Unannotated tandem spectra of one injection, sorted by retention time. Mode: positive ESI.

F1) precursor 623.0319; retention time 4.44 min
393.9716  0.138
413.9747  0.129
415.9734  0.094
455.9891  0.144
475.9937  0.163
477.9894  0.303
540.0056  0.841
541.0071  0.106
558.0164  0.248
623.0325  1.000

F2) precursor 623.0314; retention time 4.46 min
331.9536  0.088
393.9702  0.181
413.9760  0.108
455.9878  0.149
475.9931  0.153
477.9879  0.302
540.0066  0.767
541.0089  0.105
558.0157  0.268
623.0314  1.000

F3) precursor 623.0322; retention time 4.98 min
393.9716  0.177
413.9784  0.119
415.9727  0.096
455.9870  0.143
475.9942  0.197
477.9889  0.325
540.0057  0.816
541.0073  0.106
558.0184  0.252
623.0324  1.000

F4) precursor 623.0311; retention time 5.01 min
331.9536  0.096
393.9706  0.191
413.9760  0.136
455.9867  0.155
475.9932  0.174
477.9884  0.324
540.0053  0.799
541.0088  0.097
558.0157  0.273
623.0316  1.000

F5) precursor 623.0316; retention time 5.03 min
393.9715  0.173
413.9755  0.126
415.9746  0.103
455.9859  0.164
475.9951  0.182
477.9891  0.315
540.0063  0.785
541.0079  0.117
558.0165  0.316
623.0321  1.000

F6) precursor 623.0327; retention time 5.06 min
393.9715  0.167
413.9777  0.110
415.9722  0.107
455.9857  0.158
475.9938  0.173
477.9898  0.280
540.0056  0.838
541.0092  0.101
558.0161  0.281
623.0318  1.000

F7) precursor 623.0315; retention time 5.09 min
331.9548  0.094
393.9709  0.156
413.9773  0.113
455.9876  0.151
475.9942  0.164
477.9891  0.303
540.0067  0.797
541.0083  0.094
558.0168  0.281
623.0329  1.000

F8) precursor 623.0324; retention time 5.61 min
393.9688  0.152
413.9776  0.107
415.9736  0.093
455.9874  0.170
475.9920  0.185
477.9883  0.286
540.0057  0.769
541.0066  0.096
558.0153  0.254
623.0315  1.000

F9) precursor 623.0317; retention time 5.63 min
393.9707  0.169
413.9774  0.144
415.9742  0.114
455.9878  0.177
475.9945  0.177
477.9895  0.325
540.0058  0.803
541.0070  0.113
558.0168  0.283
623.0322  1.000

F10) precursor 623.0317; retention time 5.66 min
393.9716  0.147
413.9758  0.090
415.9724  0.107
455.9880  0.121
475.9940  0.162
477.9904  0.277
540.0060  0.786
541.0072  0.090
558.0161  0.233
623.0319  1.000

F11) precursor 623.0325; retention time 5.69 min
393.9702  0.205
413.9769  0.118
415.9721  0.123
455.9858  0.178
475.9943  0.191
477.9877  0.358
540.0060  0.872
541.0109  0.109
558.0154  0.294
623.0319  1.000

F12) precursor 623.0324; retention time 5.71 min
331.9543  0.122
393.9712  0.202
413.9761  0.112
455.9869  0.167
475.9933  0.190
477.9903  0.340
540.0057  0.875
541.0089  0.111
558.0164  0.271
623.0323  1.000

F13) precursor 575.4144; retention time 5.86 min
151.1489  0.023
575.4138  1.000

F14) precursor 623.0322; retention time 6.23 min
331.9532  0.097
393.9701  0.220
413.9787  0.118
415.9724  0.109
455.9868  0.160
475.9932  0.193
477.9899  0.324
540.0063  0.867
558.0177  0.291
623.0324  1.000

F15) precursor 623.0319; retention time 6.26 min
331.9541  0.107
393.9713  0.199
413.9763  0.142
415.9727  0.138
455.9865  0.157
475.9903  0.171
477.9899  0.318
540.0066  0.831
558.0162  0.285
623.0322  1.000

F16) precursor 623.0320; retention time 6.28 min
393.9703  0.176
413.9764  0.112
415.9727  0.134
455.9873  0.160
475.9924  0.189
477.9890  0.334
540.0055  0.827
541.0070  0.106
558.0170  0.266
623.0317  1.000

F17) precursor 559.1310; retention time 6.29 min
223.0659  0.090
225.0591  0.076
285.0120  0.075
287.0084  0.068
299.0612  0.061
300.0597  0.050
356.0770  0.052
357.0697  0.069
358.0682  0.050
559.1316  1.000

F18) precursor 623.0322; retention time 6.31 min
393.9702  0.165
413.9792  0.107
415.9734  0.113
455.9873  0.161
475.9934  0.177
477.9891  0.336
540.0059  0.795
541.0107  0.094
558.0168  0.311
623.0316  1.000

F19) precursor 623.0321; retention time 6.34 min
393.9716  0.178
413.9766  0.132
415.9730  0.124
455.9875  0.191
475.9927  0.183
477.9891  0.353
540.0063  0.815
541.0093  0.108
558.0170  0.313
623.0315  1.000

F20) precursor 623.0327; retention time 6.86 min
393.9709  0.143
413.9760  0.097
415.9724  0.103
455.9847  0.148
475.9933  0.167
477.9891  0.287
540.0061  0.764
541.0083  0.106
558.0146  0.268
623.0312  1.000

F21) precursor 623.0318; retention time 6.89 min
393.9695  0.174
413.9776  0.099
415.9729  0.103
455.9875  0.118
475.9933  0.161
477.9884  0.264
540.0060  0.694
541.0097  0.095
558.0168  0.236
623.0323  1.000

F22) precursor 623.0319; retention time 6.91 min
393.9697  0.145
413.9771  0.083
415.9721  0.083
455.9859  0.122
475.9935  0.126
477.9889  0.290
540.0063  0.709
541.0060  0.087
558.0169  0.253
623.0324  1.000

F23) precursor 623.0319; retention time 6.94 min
331.9541  0.114
393.9706  0.164
413.9767  0.115
415.9714  0.118
455.9881  0.157
475.9930  0.209
477.9888  0.312
540.0052  0.844
558.0176  0.288
623.0314  1.000

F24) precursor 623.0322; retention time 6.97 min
393.9708  0.132
413.9774  0.110
415.9721  0.105
455.9871  0.120
475.9942  0.135
477.9884  0.273
540.0062  0.713
541.0085  0.102
558.0167  0.246
623.0317  1.000

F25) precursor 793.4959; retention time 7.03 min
108.0863  0.072
117.0897  0.081
186.1235  0.091
195.0042  0.315
198.9745  0.742
409.2695  0.068
515.2769  0.061
603.5359  0.083
605.5554  0.061
793.4936  1.000

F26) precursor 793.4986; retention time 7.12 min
117.0901  0.072
137.1051  0.049
175.1352  0.083
195.0022  0.172
198.9754  0.445
216.9870  0.059
515.2800  0.063
549.4854  0.061
603.5304  0.067
793.4959  1.000

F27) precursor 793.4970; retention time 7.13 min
108.0877  0.104
175.1325  0.100
195.0034  0.246
198.9737  0.608
216.9858  0.084
233.1732  0.083
380.2437  0.065
537.2607  0.095
604.5476  0.063
793.4977  1.000

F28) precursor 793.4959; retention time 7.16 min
117.0929  0.076
195.0033  0.375
198.9743  0.692
233.1749  0.078
537.2643  0.089
549.4908  0.070
563.5041  0.086
603.5313  0.081
791.4800  0.067
793.4949  1.000

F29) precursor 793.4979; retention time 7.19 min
117.0921  0.063
157.1223  0.065
175.1337  0.088
195.0032  0.252
198.9734  0.519
216.9840  0.092
515.2767  0.057
603.5390  0.095
791.4858  0.084
793.4984  1.000

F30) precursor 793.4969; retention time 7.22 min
108.0859  0.101
117.0915  0.116
175.1309  0.118
195.0037  0.370
198.9750  0.753
216.9859  0.091
563.5117  0.101
603.5305  0.083
791.4935  0.112
793.5004  1.000

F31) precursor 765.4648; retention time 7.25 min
108.0872  0.062
117.0916  0.128
175.1344  0.063
195.0042  0.202
198.9735  0.248
233.1779  0.106
575.5070  0.058
577.5170  0.575
578.5254  0.231
765.4645  1.000

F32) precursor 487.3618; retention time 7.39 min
487.3614  1.000

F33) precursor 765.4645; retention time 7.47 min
117.0901  0.151
157.1220  0.077
175.1351  0.077
195.0060  0.260
198.9744  0.626
216.9866  0.168
233.1760  0.076
577.5257  0.351
578.5234  0.205
765.4626  1.000

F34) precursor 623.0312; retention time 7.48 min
331.9539  0.106
393.9702  0.206
415.9719  0.099
455.9863  0.157
475.9924  0.156
477.9899  0.296
540.0052  0.751
541.0103  0.082
558.0176  0.218
623.0321  1.000

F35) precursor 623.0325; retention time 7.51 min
331.9540  0.093
393.9701  0.165
413.9771  0.104
455.9871  0.141
475.9947  0.189
477.9886  0.334
540.0057  0.840
541.0074  0.100
558.0163  0.293
623.0320  1.000

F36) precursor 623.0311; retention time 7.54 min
331.9529  0.083
393.9699  0.143
415.9718  0.094
455.9872  0.127
475.9930  0.134
477.9884  0.305
540.0060  0.732
541.0084  0.085
558.0160  0.278
623.0327  1.000

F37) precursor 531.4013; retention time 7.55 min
73.0300  0.063
85.1039  0.121
105.0009  1.000
345.2084  0.150

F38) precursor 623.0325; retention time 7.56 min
393.9703  0.146
413.9768  0.100
415.9736  0.096
455.9858  0.133
475.9924  0.178
477.9893  0.307
540.0061  0.731
541.0073  0.087
558.0167  0.269
623.0317  1.000

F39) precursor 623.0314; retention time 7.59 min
331.9531  0.102
393.9695  0.149
413.9752  0.097
415.9723  0.116
455.9900  0.121
475.9943  0.165
477.9893  0.290
540.0057  0.824
558.0157  0.255
623.0327  1.000

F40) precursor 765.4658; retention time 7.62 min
115.0747  0.081
117.0924  0.218
175.1339  0.102
195.0031  0.370
198.9756  0.640
216.9846  0.186
487.2438  0.071
577.5203  0.413
578.5290  0.136
765.4654  1.000

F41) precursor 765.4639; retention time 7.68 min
195.0016  0.145
198.9760  0.545
216.9857  0.102
487.2491  0.061
509.2279  0.071
525.3516  0.060
535.4783  0.055
577.5157  0.187
578.5251  0.084
765.4645  1.000

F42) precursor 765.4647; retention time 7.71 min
175.1312  0.064
195.0022  0.167
198.9754  0.700
216.9861  0.056
535.4675  0.061
575.5068  0.053
577.5213  0.239
578.5170  0.085
579.5322  0.050
765.4660  1.000

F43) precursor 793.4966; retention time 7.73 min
195.0032  0.260
198.9751  0.617
216.9863  0.097
301.2132  0.046
371.2421  0.047
447.2953  0.070
515.2711  0.057
603.5350  0.057
791.4785  0.059
793.4954  1.000

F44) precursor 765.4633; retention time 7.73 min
117.0918  0.059
175.1349  0.085
195.0003  0.105
198.9748  0.542
199.9733  0.056
216.9867  0.064
233.1747  0.054
577.5221  0.188
578.5222  0.095
765.4647  1.000

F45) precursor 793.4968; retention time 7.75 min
115.0759  0.055
117.0896  0.054
195.0025  0.219
198.9742  0.718
216.9853  0.087
512.6805  0.052
515.2749  0.066
537.2541  0.060
583.3919  0.076
793.4962  1.000

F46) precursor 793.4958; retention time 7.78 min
117.0908  0.088
195.0032  0.167
198.9747  0.569
216.9841  0.068
233.1741  0.039
467.3160  0.050
515.2715  0.055
537.2601  0.055
791.4807  0.052
793.4971  1.000

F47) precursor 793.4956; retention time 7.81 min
157.1232  0.051
195.0041  0.199
198.9742  0.600
216.9841  0.074
233.1776  0.058
438.2921  0.059
515.2705  0.054
603.5302  0.061
670.4590  0.051
793.4977  1.000

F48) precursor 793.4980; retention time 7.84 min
87.0461  0.041
117.0918  0.051
195.0042  0.150
198.9753  0.545
216.9835  0.048
496.8292  0.049
537.2572  0.041
603.5300  0.047
791.4836  0.061
793.4998  1.000

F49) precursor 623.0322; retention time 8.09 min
331.9565  0.110
393.9698  0.127
413.9797  0.166
455.9854  0.188
475.9957  0.174
477.9918  0.323
540.0058  0.841
541.0057  0.102
558.0172  0.275
623.0320  1.000

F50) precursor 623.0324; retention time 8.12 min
393.9681  0.132
413.9765  0.151
415.9715  0.141
455.9863  0.134
475.9915  0.133
477.9886  0.246
540.0068  0.698
541.0127  0.115
558.0168  0.295
623.0316  1.000

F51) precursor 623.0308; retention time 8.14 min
393.9733  0.211
413.9789  0.108
415.9746  0.096
455.9872  0.167
475.9921  0.191
477.9882  0.299
540.0078  0.789
541.0098  0.139
558.0157  0.283
623.0320  1.000

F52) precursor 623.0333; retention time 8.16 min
351.9585  0.082
393.9726  0.140
413.9739  0.084
415.9719  0.112
455.9878  0.093
475.9936  0.182
477.9881  0.302
540.0063  0.884
558.0174  0.299
623.0329  1.000

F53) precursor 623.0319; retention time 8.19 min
331.9548  0.112
393.9719  0.219
413.9752  0.106
455.9889  0.178
475.9905  0.152
477.9908  0.388
540.0048  0.833
541.0091  0.114
558.0164  0.297
623.0295  1.000

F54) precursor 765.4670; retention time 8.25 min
176.9897  0.080
195.0062  0.097
198.9750  0.588
216.9848  0.042
299.1912  0.044
487.2443  0.083
509.2280  0.061
577.5195  0.128
578.5212  0.053
765.4644  1.000

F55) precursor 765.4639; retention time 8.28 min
176.9915  0.041
195.0012  0.138
198.9751  0.434
216.9872  0.108
299.1978  0.041
487.2455  0.045
509.2265  0.038
577.5208  0.066
762.4854  0.033
765.4662  1.000

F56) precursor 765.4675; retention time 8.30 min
195.0040  0.192
198.9750  0.601
199.9776  0.063
216.9839  0.098
447.2964  0.034
487.2424  0.057
577.5209  0.077
762.4733  0.035
765.4629  1.000

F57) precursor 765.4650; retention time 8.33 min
176.9918  0.048
195.0048  0.078
198.9755  0.461
216.9843  0.051
301.2121  0.044
511.2375  0.036
575.5126  0.040
577.5164  0.037
765.4670  1.000

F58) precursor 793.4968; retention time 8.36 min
195.0045  0.152
198.9748  0.605
199.9775  0.057
216.9838  0.102
435.2856  0.095
463.2242  0.049
515.2783  0.056
525.3524  0.083
791.4835  0.066
793.4987  1.000

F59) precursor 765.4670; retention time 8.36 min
117.0909  0.035
151.1492  0.033
195.0014  0.101
198.9762  0.540
216.9863  0.075
487.2441  0.050
509.2319  0.039
577.5223  0.086
765.4672  1.000

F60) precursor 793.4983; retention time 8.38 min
195.0031  0.095
198.9749  0.650
327.2240  0.046
463.2276  0.044
474.3211  0.047
496.3278  0.068
537.2580  0.068
583.3857  0.046
791.4875  0.048
793.4977  1.000

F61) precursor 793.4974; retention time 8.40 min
195.0028  0.143
198.9746  0.591
216.9855  0.111
389.2509  0.040
438.2898  0.046
438.7881  0.039
489.2511  0.043
515.2763  0.073
699.4838  0.048
793.4940  1.000

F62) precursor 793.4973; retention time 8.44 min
175.1351  0.050
195.0056  0.100
198.9745  0.476
199.9789  0.048
216.9819  0.050
496.3367  0.054
537.2517  0.067
583.3893  0.054
791.4832  0.079
793.4980  1.000

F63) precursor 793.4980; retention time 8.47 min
175.1332  0.083
195.0029  0.138
198.9750  0.707
199.9772  0.045
216.9838  0.071
301.2120  0.051
537.2624  0.057
554.8704  0.057
791.4911  0.067
793.4966  1.000

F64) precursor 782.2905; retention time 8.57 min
117.0909  0.091
175.1371  0.070
438.2830  0.090
496.3241  0.082
532.0286  0.079
549.4860  0.088
612.9158  0.144
699.4918  0.069
779.4773  0.140
782.2888  1.000

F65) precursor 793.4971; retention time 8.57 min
117.0923  0.068
195.0029  0.123
198.9752  0.474
216.9834  0.069
380.2479  0.055
496.3268  0.054
537.2590  0.067
554.3785  0.060
791.4879  0.109
793.4959  1.000

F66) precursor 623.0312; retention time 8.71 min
393.9694  0.274
413.9743  0.094
455.9890  0.175
475.9921  0.250
477.9897  0.219
540.0045  0.966
558.0145  0.286
619.4330  0.146
620.4379  0.121
623.0346  1.000

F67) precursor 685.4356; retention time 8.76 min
685.3018  0.006
685.4360  1.000

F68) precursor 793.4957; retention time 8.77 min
186.1234  0.053
198.9734  0.413
216.9869  0.068
301.2158  0.051
438.2958  0.054
495.2696  0.069
607.3876  0.080
791.4750  0.072
791.5453  0.051
793.4946  1.000

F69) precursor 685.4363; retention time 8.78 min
685.3191  0.006
685.4362  1.000

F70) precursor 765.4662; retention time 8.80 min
101.0724  0.076
195.0013  0.076
198.9753  0.751
216.9862  0.105
437.1951  0.067
487.2481  0.130
511.2412  0.055
765.4675  1.000

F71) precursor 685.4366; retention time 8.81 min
685.4363  1.000

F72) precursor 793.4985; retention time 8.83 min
117.0903  0.053
195.0029  0.127
198.9762  0.688
216.9863  0.091
381.2416  0.054
435.2835  0.074
438.2876  0.077
612.4136  0.055
791.4915  0.110
793.4996  1.000

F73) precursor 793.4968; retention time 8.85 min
186.1234  0.054
195.0030  0.075
198.9750  0.440
216.9870  0.091
537.2558  0.059
554.3624  0.061
583.3915  0.065
699.9760  0.069
791.4860  0.074
793.4943  1.000

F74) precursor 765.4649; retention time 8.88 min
101.0725  0.061
195.0041  0.095
198.9749  0.618
216.9862  0.115
409.2682  0.047
487.2408  0.074
509.2264  0.053
577.5261  0.064
641.4316  0.046
765.4661  1.000

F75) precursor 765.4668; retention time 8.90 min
195.0023  0.118
198.9748  0.510
216.9834  0.088
301.2052  0.048
435.1910  0.049
509.2223  0.047
765.4641  1.000

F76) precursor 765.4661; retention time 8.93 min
195.0078  0.085
198.9736  0.397
199.9801  0.058
216.9847  0.061
489.2545  0.057
509.2202  0.072
575.4958  0.043
577.5117  0.076
691.4346  0.039
765.4642  1.000

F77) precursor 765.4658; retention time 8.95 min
83.0872  0.038
195.0033  0.145
198.9747  0.648
216.9876  0.108
299.2006  0.043
435.1958  0.035
487.2440  0.062
525.3495  0.045
575.5047  0.031
765.4647  1.000

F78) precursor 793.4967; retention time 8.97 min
195.0039  0.105
198.9749  0.839
199.9773  0.048
216.9849  0.112
467.3093  0.048
554.3774  0.064
603.5271  0.056
670.4520  0.046
791.4783  0.080
793.4977  1.000

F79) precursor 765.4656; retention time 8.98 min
195.0011  0.081
198.9747  0.400
216.9842  0.085
415.2233  0.032
437.2068  0.032
488.2473  0.030
489.2579  0.039
509.2209  0.060
575.4957  0.033
765.4686  1.000

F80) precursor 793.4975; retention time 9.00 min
186.1236  0.050
195.0046  0.089
198.9743  0.726
216.9878  0.084
301.2125  0.053
525.3557  0.060
537.2562  0.073
670.9540  0.043
791.4780  0.047
793.4976  1.000

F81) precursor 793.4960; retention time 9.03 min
195.0044  0.153
198.9744  0.585
199.9778  0.040
216.9861  0.039
474.3140  0.033
511.2434  0.035
537.2587  0.036
612.4208  0.036
791.4858  0.094
793.4965  1.000

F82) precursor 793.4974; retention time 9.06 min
195.0025  0.110
198.9740  0.511
216.9846  0.100
435.2802  0.036
511.2379  0.034
515.2797  0.056
516.2855  0.031
537.2578  0.052
791.4865  0.089
793.4988  1.000

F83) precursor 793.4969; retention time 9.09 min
175.1344  0.032
195.0032  0.132
198.9744  0.511
216.9880  0.035
327.2286  0.040
515.2769  0.035
537.2490  0.048
583.3903  0.031
791.4815  0.098
793.4973  1.000

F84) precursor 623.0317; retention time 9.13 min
331.9551  0.144
393.9695  0.169
415.9734  0.124
455.9875  0.209
475.9928  0.221
477.9908  0.286
540.0063  0.994
541.0071  0.148
558.0173  0.305
623.0318  1.000

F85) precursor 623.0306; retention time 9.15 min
331.9612  0.092
413.9785  0.084
415.9748  0.119
455.9846  0.101
475.9936  0.183
477.9875  0.223
540.0043  0.743
541.0104  0.117
558.0182  0.275
623.0315  1.000

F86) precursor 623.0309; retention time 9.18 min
331.9570  0.118
393.9717  0.201
413.9766  0.133
455.9882  0.217
475.9895  0.191
477.9896  0.327
540.0063  0.918
541.0103  0.118
558.0179  0.338
623.0321  1.000

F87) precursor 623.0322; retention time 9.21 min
226.9535  0.149
331.9520  0.151
393.9701  0.233
415.9761  0.114
455.9867  0.110
475.9910  0.167
477.9899  0.321
540.0065  0.788
558.0168  0.279
623.0331  1.000

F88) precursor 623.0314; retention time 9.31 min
331.9551  0.099
393.9720  0.180
413.9784  0.100
455.9876  0.122
475.9945  0.152
477.9879  0.277
540.0053  0.804
541.0099  0.108
558.0178  0.260
623.0323  1.000

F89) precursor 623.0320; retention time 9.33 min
393.9697  0.161
413.9771  0.119
415.9716  0.108
455.9856  0.174
475.9921  0.203
477.9896  0.256
540.0051  0.740
541.0091  0.098
558.0157  0.284
623.0309  1.000

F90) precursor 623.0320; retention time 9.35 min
331.9543  0.115
393.9706  0.209
413.9774  0.138
415.9730  0.125
455.9876  0.162
475.9917  0.164
477.9896  0.332
540.0058  0.888
558.0165  0.242
623.0311  1.000

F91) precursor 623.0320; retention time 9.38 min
393.9709  0.151
413.9766  0.126
415.9727  0.117
455.9875  0.166
475.9921  0.174
477.9889  0.288
540.0059  0.804
541.0084  0.097
558.0167  0.253
623.0318  1.000

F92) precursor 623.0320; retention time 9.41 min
393.9721  0.167
413.9762  0.134
415.9720  0.120
455.9859  0.165
475.9936  0.170
477.9892  0.311
540.0062  0.824
541.0095  0.091
558.0164  0.257
623.0317  1.000

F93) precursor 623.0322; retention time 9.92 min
393.9700  0.164
413.9783  0.134
415.9725  0.126
455.9877  0.154
475.9951  0.195
477.9898  0.352
540.0062  0.818
541.0101  0.100
558.0159  0.273
623.0327  1.000

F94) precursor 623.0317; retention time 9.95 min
393.9712  0.187
413.9756  0.102
415.9732  0.124
455.9866  0.167
475.9940  0.173
477.9891  0.306
540.0056  0.862
541.0113  0.110
558.0159  0.294
623.0322  1.000

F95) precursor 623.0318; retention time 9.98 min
393.9712  0.223
413.9763  0.122
415.9733  0.119
455.9879  0.178
475.9924  0.194
477.9891  0.353
540.0061  0.908
541.0084  0.107
558.0170  0.267
623.0321  1.000

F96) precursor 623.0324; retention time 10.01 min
393.9696  0.194
413.9766  0.122
415.9729  0.138
455.9875  0.170
475.9932  0.170
477.9893  0.323
540.0059  0.856
541.0074  0.111
558.0168  0.283
623.0318  1.000

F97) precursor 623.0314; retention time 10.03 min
393.9707  0.178
413.9768  0.113
415.9731  0.120
455.9864  0.137
475.9930  0.178
477.9890  0.311
540.0047  0.791
541.0082  0.108
558.0148  0.278
623.0309  1.000

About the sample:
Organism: Escherichia coli
Instrument: impact HD
This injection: extract: methanol-water (4:1); genotype: carries pCap05 vector with Akkermansia BGC; strain: BL21
Title: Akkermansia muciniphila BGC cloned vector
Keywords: Gut microbiome, Akkermansia muciniphila
